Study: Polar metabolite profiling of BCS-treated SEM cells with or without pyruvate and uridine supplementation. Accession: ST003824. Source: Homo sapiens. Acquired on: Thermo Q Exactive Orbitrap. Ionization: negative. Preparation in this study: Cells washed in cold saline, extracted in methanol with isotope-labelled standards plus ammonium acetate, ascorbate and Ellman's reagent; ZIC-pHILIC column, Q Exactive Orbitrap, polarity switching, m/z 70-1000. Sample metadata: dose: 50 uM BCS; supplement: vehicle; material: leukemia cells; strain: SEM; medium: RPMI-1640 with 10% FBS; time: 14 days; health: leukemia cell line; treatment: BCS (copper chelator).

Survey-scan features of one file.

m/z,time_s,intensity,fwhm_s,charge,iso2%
225.149,191,5.7e4,5,-,-
128.035,193,2.2e5,26,-,-
148.023,193,2.2e5,70,-,-
379.991,193,9.5e4,22,-,-
370.930,193,9.4e4,5,-,-
199.134,193,8.9e4,14,-,-
159.103,193,7.9e4,11,-,-
177.997,193,7.8e4,6,-,-
248.080,193,7.7e4,27,-,-
340.203,193,7.2e4,7,-,-
228.205,193,7.0e4,14,-,-
130.023,193,5.7e4,8,-,-
458.963,194,6.5e4,9,-,-
123.008,195,3.6e5,11,-,-
366.351,195,2.5e5,3,3,-
422.997,195,1.3e5,4,-,-
250.145,195,1.0e5,16,-,-
522.853,195,8.7e4,20,-,-
224.028,195,6.7e4,6,-,-
113.061,195,6.3e4,6,-,-
298.003,195,5.7e4,6,-,-
378.988,196,7.0e5,20,-,-
290.979,196,2.5e5,19,1,-
185.112,196,1.4e5,97,-,-
257.050,196,1.3e5,19,-,-
131.035,196,1.2e5,30,-,-
113.024,196,9.8e4,44,-,-
694.895,196,8.3e4,14,-,-
311.296,196,5.7e4,7,-,-
382.973,197,2.7e5,22,-,-
672.910,197,1.1e5,19,-,-
81.046,197,1.4e5,24,-,-
88.004,197,1.1e5,24,-,-
169.098,197,9.5e4,6,-,-
153.988,197,8.8e4,7,-,-
163.985,197,8.2e4,7,-,-
463.904,197,6.8e4,9,-,-
458.858,199,8.1e4,21,-,-
204.981,199,5.5e5,12,-,-
186.114,199,3.4e5,30,-,-
322.980,199,2.6e5,17,-,-
207.995,199,1.4e5,15,-,-
287.997,199,1.3e5,13,-,-
159.066,199,1.2e5,44,-,-
127.076,199,1.1e5,10,-,-
153.959,199,9.0e4,7,-,-
127.040,199,7.9e4,29,-,-
153.975,199,7.2e4,9,-,-
161.036,199,6.6e4,9,-,-
383.966,200,1.8e5,20,-,-
396.998,200,1.3e6,28,-,-
135.986,200,7.3e5,13,-,-
170.009,200,6.2e5,19,-,-
122.995,200,4.6e5,66,-,-
178.985,200,4.4e5,16,-,-
167.994,200,3.4e5,12,-,-
184.952,200,2.0e5,9,-,-
178.929,200,1.7e5,12,-,-
584.909,200,1.3e5,12,-,-
148.946,200,1.2e5,21,-,-
204.977,200,9.6e4,6,-,-
257.030,200,9.3e4,10,-,-
240.059,200,8.0e4,4,-,-
276.981,200,7.9e4,9,-,-
393.989,200,7.2e4,9,-,-
159.103,200,6.3e4,7,-,-
238.072,202,2.5e5,18,-,-
153.988,202,2.4e5,9,-,-
130.017,202,9.1e4,9,-,-
239.129,202,7.2e4,9,-,-
458.842,203,1.0e5,19,-,-
89.024,203,9.8e5,46,-,-
161.009,203,3.6e5,15,-,-
448.920,203,3.2e5,21,-,-
398.002,203,2.2e5,33,-,-
71.014,203,1.7e5,21,-,-
201.113,203,1.4e5,7,-,-
887.860,203,1.4e5,6,-,-
93.019,203,1.1e5,9,-,-
94.996,203,1.1e5,12,-,-
554.933,203,8.4e4,7,-,-
143.108,205,1.1e6,70,-,-
87.045,205,5.0e5,15,-,-
876.869,205,4.9e5,18,-,-
179.000,205,4.3e5,19,-,-
135.030,205,4.3e5,84,-,-
166.985,205,3.0e5,72,-,-
462.901,205,2.8e5,29,-,-
379.007,205,2.5e5,25,-,-
392.986,205,2.5e5,30,-,-
878.866,205,2.2e5,10,-,-
81.046,205,1.6e5,9,-,-
106.995,205,1.5e5,12,-,-
213.186,205,1.3e5,6,-,-
249.170,205,1.1e5,4,-,-
131.071,205,9.6e4,6,-,-
271.228,205,9.4e4,3,-,-
450.915,205,8.7e4,12,-,-
248.080,205,7.1e4,6,-,-
372.067,205,6.8e4,88,-,-
